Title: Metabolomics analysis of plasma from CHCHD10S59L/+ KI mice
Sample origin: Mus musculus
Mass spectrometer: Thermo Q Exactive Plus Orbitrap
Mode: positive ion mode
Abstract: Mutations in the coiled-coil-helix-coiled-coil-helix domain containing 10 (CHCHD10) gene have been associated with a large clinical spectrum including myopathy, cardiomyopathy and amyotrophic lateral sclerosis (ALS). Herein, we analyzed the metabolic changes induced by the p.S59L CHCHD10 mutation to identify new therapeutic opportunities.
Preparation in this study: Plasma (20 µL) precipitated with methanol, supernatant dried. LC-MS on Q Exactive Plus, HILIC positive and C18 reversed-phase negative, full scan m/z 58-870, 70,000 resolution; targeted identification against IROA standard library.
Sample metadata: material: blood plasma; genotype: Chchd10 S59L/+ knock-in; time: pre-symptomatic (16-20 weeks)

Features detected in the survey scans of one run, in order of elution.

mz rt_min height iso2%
144.983 5.76 8.8e5 -
315.229 5.77 4.5e5 -
98.097 5.79 1.5e6 -
149.101 5.82 7.7e5 -
287.234 5.84 1.1e6 -
112.076 5.85 6.3e5 -
182.986 5.85 1.1e6 -
608.387 5.85 3.7e5 -
146.981 5.86 4.2e5 -
61.041 5.87 6.3e5 -
335.197 5.88 6.2e5 -
86.097 5.88 4.1e5 -
226.144 5.89 1.1e6 -
305.135 5.89 4.7e5 -
343.144 5.89 6.6e5 -
380.097 5.89 3.5e5 -
180.087 5.90 4.9e5 -
337.213 5.90 4.1e5 -
166.087 5.90 1.3e6 -
170.060 5.90 8.5e5 -
130.065 5.90 8.4e5 -
144.081 5.91 2.1e6 -
159.092 5.91 1.8e6 -
132.081 5.91 1.1e6 -
181.109 5.91 5.3e5 -
120.081 5.91 1.1e6 -
191.107 5.91 7.0e5 -
61.041 5.91 6.8e5 -
366.276 5.91 4.6e5 -
227.080 5.92 9.8e5 -
72.082 5.92 9.0e5 -
209.093 5.92 6.9e5 -
150.128 5.92 4.3e5 -
158.118 5.92 4.2e5 -
329.244 5.92 3.6e5 -
323.234 5.92 4.4e5 -
173.093 5.92 4.0e5 -
467.189 5.92 3.6e5 -
189.087 5.92 3.4e5 -
86.061 5.93 7.1e5 -
343.110 5.93 3.8e5 -
362.242 5.94 5.6e5 -
186.161 5.94 4.4e5 -
114.092 5.94 7.6e5 -
385.037 5.95 7.2e5 -
289.101 5.95 4.8e5 -
173.079 5.97 4.9e5 -
98.097 5.97 7.8e5 -
217.105 5.97 3.9e5 -
61.041 5.98 5.7e5 -
497.348 5.98 3.4e5 -
174.124 5.99 9.1e5 -
226.916 6.03 1.4e6 -
805.349 6.04 1.3e6 -
227.041 6.04 6.2e5 -
91.000 6.04 3.8e5 -
169.986 6.05 3.5e5 -
327.117 6.05 1.9e6 -
230.064 6.05 1.4e6 -
202.069 6.05 1.4e6 -
805.850 6.05 9.9e5 -
203.053 6.05 5.8e5 -
799.834 6.05 3.4e5 -
365.126 6.06 9.8e5 -
839.845 6.06 1.2e6 -
135.003 6.06 6.5e5 -
158.911 6.07 3.5e5 -
703.367 6.07 5.9e5 -
668.872 6.08 1.2e6 -
737.362 6.08 9.7e5 -
184.058 6.08 5.3e5 -
840.846 6.08 4.5e5 -
363.138 6.08 3.8e5 -
772.859 6.09 1.0e6 -
128.071 6.09 1.0e6 -
156.063 6.09 7.0e5 -
669.373 6.09 3.9e5 -
270.978 6.09 3.6e5 -
771.356 6.09 1.4e6 -
704.870 6.09 1.0e6 -
488.874 6.09 8.3e5 -
839.344 6.09 7.0e5 -
92.982 6.10 6.2e5 -
636.883 6.10 1.3e6 -
420.886 6.11 1.3e6 -
352.899 6.11 9.3e5 -
624.849 6.11 8.2e5 -
92.982 6.11 6.4e5 -
760.824 6.11 5.1e5 -
216.923 6.12 2.4e6 -
623.318 6.12 4.0e5 -
645.300 6.12 3.8e5 -
692.837 6.12 7.0e5 -
556.861 6.13 8.0e5 -
354.896 6.13 3.7e5 -
558.858 6.13 3.6e5 -
422.883 6.13 4.2e5 -
91.001 6.13 3.9e5 -
132.004 6.13 1.5e6 -
80.949 6.14 1.1e6 -
201.093 6.15 4.7e5 -
737.863 6.15 4.8e5 -
170.079 6.16 2.2e6 -
91.000 6.16 4.0e5 -
228.085 6.17 8.7e5 -
128.071 6.17 1.2e6 -
160.969 6.17 1.1e6 -
364.932 6.17 1.5e6 -
90.968 6.17 1.0e6 -
365.107 6.17 8.4e5 -
295.943 6.17 7.4e5 -
158.944 6.17 7.3e5 -
227.042 6.17 6.8e5 -
158.986 6.17 6.8e5 -
90.987 6.18 1.1e6 -
226.915 6.18 1.1e6 -
135.003 6.18 4.2e5 -
226.861 6.19 5.4e5 -
226.987 6.21 1.0e6 -
288.038 6.21 4.8e5 -
332.040 6.21 1.1e6 -
310.057 6.21 8.4e5 -
310.020 6.21 6.8e5 -
400.027 6.21 4.8e5 -
266.056 6.21 4.0e5 -
378.008 6.21 3.5e5 -
141.066 6.21 1.3e6 -
468.015 6.21 5.2e5 -
123.056 6.21 4.7e5 -
217.020 6.22 3.4e5 -
685.964 6.22 3.7e5 -
270.065 6.23 5.0e5 -
365.126 6.23 6.0e5 -
80.949 6.24 1.1e6 -
342.140 6.24 4.5e5 -
72.082 6.24 4.1e5 -
482.001 6.24 6.3e5 -
83.061 6.25 1.2e6 -
218.920 6.25 7.5e5 -
116.107 6.25 6.3e5 -
74.097 6.25 5.9e5 -
347.029 6.25 4.8e5 -
61.041 6.25 5.7e5 -
278.038 6.25 5.3e5 -
617.976 6.25 4.3e5 -
128.071 6.26 1.6e6 -
74.097 6.26 7.5e5 -
549.989 6.26 6.8e5 -
414.014 6.26 5.9e5 -
167.090 6.27 1.1e6 -
281.905 6.27 3.9e5 -
118.066 6.27 3.8e5 -
61.041 6.27 6.5e5 -
103.055 6.28 1.4e6 -
83.061 6.28 1.0e6 -
82.946 6.28 4.2e5 -
72.082 6.28 4.2e5 -
194.115 6.29 3.6e5 -
61.041 6.29 6.6e5 -
86.097 6.29 5.8e5 -
83.061 6.30 1.4e6 -
304.895 6.30 3.7e5 -
114.092 6.31 4.7e5 -
86.097 6.31 7.7e5 -
144.982 6.31 5.6e5 -
248.126 6.32 1.5e6 -
217.105 6.32 4.0e5 -
136.112 6.32 8.4e5 -
74.061 6.32 5.4e5 -
158.154 6.32 3.4e5 -
289.101 6.33 5.5e5 -
252.075 6.34 5.6e5 -
150.128 6.34 5.4e5 -
167.093 6.34 1.2e6 -
267.117 6.34 8.5e5 -
173.079 6.34 5.4e5 -
102.128 6.34 3.7e5 -
124.087 6.35 5.0e5 -
317.184 6.35 4.0e5 -
362.242 6.35 3.9e5 -
282.230 6.35 5.4e5 -
181.109 6.36 1.4e6 -
144.982 6.36 7.4e5 -
113.071 6.36 7.1e5 -
158.118 6.36 4.7e5 -
102.092 6.36 1.3e6 -
214.144 6.36 3.6e5 -
140.071 6.38 3.8e5 -
223.142 6.38 1.4e6 -
176.129 6.39 5.2e5 -
80.949 6.40 7.9e5 -
61.041 6.40 6.3e5 -
114.092 6.42 5.4e5 -
237.158 6.42 3.4e5 -
319.151 6.43 2.4e6 -
342.140 6.43 5.2e5 -
74.097 6.43 1.1e6 -
423.230 6.43 3.9e5 -
128.071 6.45 1.8e6 -
86.061 6.45 6.0e5 -
497.347 6.46 7.5e5 -
475.366 6.46 5.5e5 -
114.092 6.46 4.9e5 -
347.232 6.46 3.4e5 -
211.069 6.47 1.1e6 -
301.213 6.47 4.8e5 -
448.017 6.48 4.6e5 -
516.004 6.48 4.4e5 -
150.078 6.49 6.2e5 -
80.949 6.50 7.6e5 -
492.252 6.51 3.5e5 -
465.119 6.51 3.4e5 -
329.143 6.52 9.8e5 -
397.131 6.52 8.2e5 -
244.054 6.52 6.0e5 -
60.045 6.52 4.3e5 -
61.041 6.54 5.5e5 -
215.176 6.54 3.6e5 -
106.087 6.54 1.7e6 -
83.061 6.54 1.1e6 -
141.959 6.56 3.9e5 -
86.061 6.56 6.0e5 -
273.218 6.56 4.4e5 -
185.165 6.57 1.5e6 -
61.041 6.57 5.6e5 -
80.949 6.58 5.2e5 -
88.076 6.60 1.5e6 -
182.986 6.60 6.6e5 -
246.207 6.61 6.2e5 -
171.150 6.61 4.4e5 -
168.113 6.61 3.5e5 -
362.021 6.62 8.9e5 -
423.230 6.62 4.6e5 -
172.134 6.62 3.4e5 -
61.041 6.63 5.7e5 -
72.082 6.64 8.5e5 -
158.964 6.64 8.6e5 -
116.107 6.65 1.5e6 -
86.061 6.65 6.3e5 -
360.227 6.65 5.3e5 -
70.066 6.65 3.6e5 -
147.044 6.65 6.8e5 -
120.102 6.65 3.8e5 -
266.056 6.65 3.8e5 -
338.245 6.66 1.4e6 -
421.341 6.66 4.0e5 -
364.122 6.66 1.9e6 -
123.045 6.66 1.2e6 -
342.140 6.66 5.6e5 -
119.050 6.67 1.0e6 -
526.294 6.67 9.8e5 6
150.059 6.67 6.3e5 -
114.067 6.67 4.4e5 -
62.061 6.68 4.0e5 -
242.020 6.69 1.1e6 6
242.926 6.69 6.3e5 -
380.097 6.69 5.3e5 -
437.315 6.69 4.2e5 -
192.040 6.69 1.0e6 7
87.101 6.69 7.7e5 -
502.294 6.69 5.0e5 -
376.201 6.69 4.6e5 -
258.900 6.70 7.3e5 -
86.061 6.70 5.6e5 -
510.785 6.70 3.8e5 -
426.823 6.70 3.6e5 -
123.928 6.70 3.5e5 -
257.993 6.71 2.2e6 13
210.012 6.71 4.0e5 -
208.014 6.72 2.5e6 -
190.912 6.72 1.5e6 -
276.872 6.73 1.0e6 -
425.917 6.73 3.4e5 32
123.928 6.74 1.2e6 -
79.990 6.74 4.2e5 -
122.911 6.74 8.5e5 -
610.721 6.75 1.0e6 -
83.061 6.75 7.5e5 -
778.645 6.75 6.1e5 -
209.888 6.75 3.9e5 -
378.805 6.75 3.8e5 -
375.813 6.75 3.4e5 -
526.759 6.75 2.2e6 48
124.929 6.75 6.0e5 -
696.681 6.75 4.6e5 -
629.696 6.75 3.7e5 -
798.615 6.76 9.0e5 -
188.069 6.76 7.5e5 -
630.691 6.76 1.1e6 -
376.808 6.77 2.4e6 -
714.653 6.77 9.5e5 -
444.795 6.77 7.9e5 -
548.727 6.77 4.3e5 -
210.883 6.77 1.4e6 -
112.896 6.78 1.3e6 -
126.921 6.78 7.6e5 -
280.819 6.78 6.5e5 -
293.849 6.78 8.6e5 -
442.797 6.79 1.8e6 -
462.767 6.79 1.8e6 -
207.890 6.79 1.7e6 -
694.682 6.79 7.0e5 -
780.643 6.79 3.9e5 -
358.835 6.80 9.9e5 -
612.719 6.80 4.8e5 -
216.064 6.80 1.0e6 -
206.917 6.80 4.0e5 -
122.888 6.80 3.4e5 -
122.939 6.81 9.1e5 -
122.911 6.81 7.1e5 -
79.990 6.81 4.7e5 -
282.817 6.81 3.5e5 -
112.896 6.82 1.2e6 -
109.917 6.82 4.0e5 -
118.087 6.82 1.6e6 -
61.041 6.82 4.2e5 -
112.896 6.87 1.5e6 -
114.893 6.87 3.9e5 -
409.284 6.88 4.3e5 -
61.041 6.88 4.7e5 -
868.528 6.89 3.5e5 -
133.032 6.89 1.2e6 -
830.574 6.89 7.8e5 -
123.928 6.89 6.2e5 -
114.032 6.90 1.7e6 -
376.201 6.90 8.9e5 -
393.894 6.90 4.5e5 -
309.932 6.90 3.7e5 -
98.985 6.90 3.5e5 -
338.245 6.91 9.7e5 -
820.587 6.91 7.1e5 27
98.985 6.91 5.1e5 -
842.514 6.91 4.9e5 -
838.634 6.91 4.6e5 -
61.041 6.92 4.1e5 -
133.032 6.93 1.6e6 -
106.087 6.93 1.5e6 -
83.061 6.93 1.1e6 -
516.250 6.93 4.7e5 -
151.144 6.93 2.0e6 -
492.250 6.94 4.4e5 -
77.080 6.94 3.6e5 -
478.294 6.94 1.2e6 -
104.053 6.94 1.1e6 -
792.593 6.95 1.0e6 -
125.000 6.95 6.8e5 -
804.556 6.95 2.6e6 -
828.554 6.95 7.1e5 58
796.587 6.96 1.0e6 -
805.560 6.96 1.3e6 -
98.985 6.97 5.4e5 -
125.000 6.97 7.3e5 -
454.294 6.98 1.5e6 -
61.041 6.99 4.7e5 -
792.556 6.99 3.6e5 -
88.076 7.00 9.2e5 -
313.853 7.00 5.9e5 -
850.575 7.01 2.2e6 -
106.087 7.01 1.8e6 -
768.593 7.01 1.7e6 -
852.589 7.01 9.8e5 -
74.097 7.01 4.1e5 -
838.575 7.01 7.2e5 -
778.542 7.01 4.8e5 -
258.900 7.02 4.0e5 -
98.985 7.02 7.8e5 -
118.087 7.03 2.3e6 -
122.097 7.03 1.5e6 -
88.076 7.03 1.0e6 -
803.635 7.03 4.8e5 -
125.000 7.04 1.6e6 -
263.097 7.04 3.9e5 -
132.102 7.05 2.0e6 -
128.071 7.05 1.6e6 -
834.588 7.05 1.2e6 20
86.061 7.05 5.5e5 -
798.602 7.06 1.3e6 -
83.061 7.06 9.6e5 -
828.576 7.06 8.2e5 -
61.041 7.06 4.9e5 -
832.572 7.06 4.6e5 -
237.087 7.06 6.6e5 -
742.578 7.06 5.1e5 -
118.087 7.07 2.2e6 -
122.097 7.07 1.6e6 -
98.985 7.08 1.6e6 -
86.061 7.08 5.6e5 -
170.118 7.09 4.2e5 -
160.061 7.09 3.5e5 -
770.609 7.10 8.1e5 -
132.066 7.11 3.8e5 -
116.071 7.11 2.6e6 -
98.985 7.11 2.0e6 -
810.545 7.11 8.7e5 -
772.624 7.11 7.1e5 -
770.572 7.11 1.9e6 -
83.061 7.11 1.0e6 -
381.252 7.11 5.0e5 -
794.569 7.12 3.7e5 -
166.087 7.12 4.9e5 -
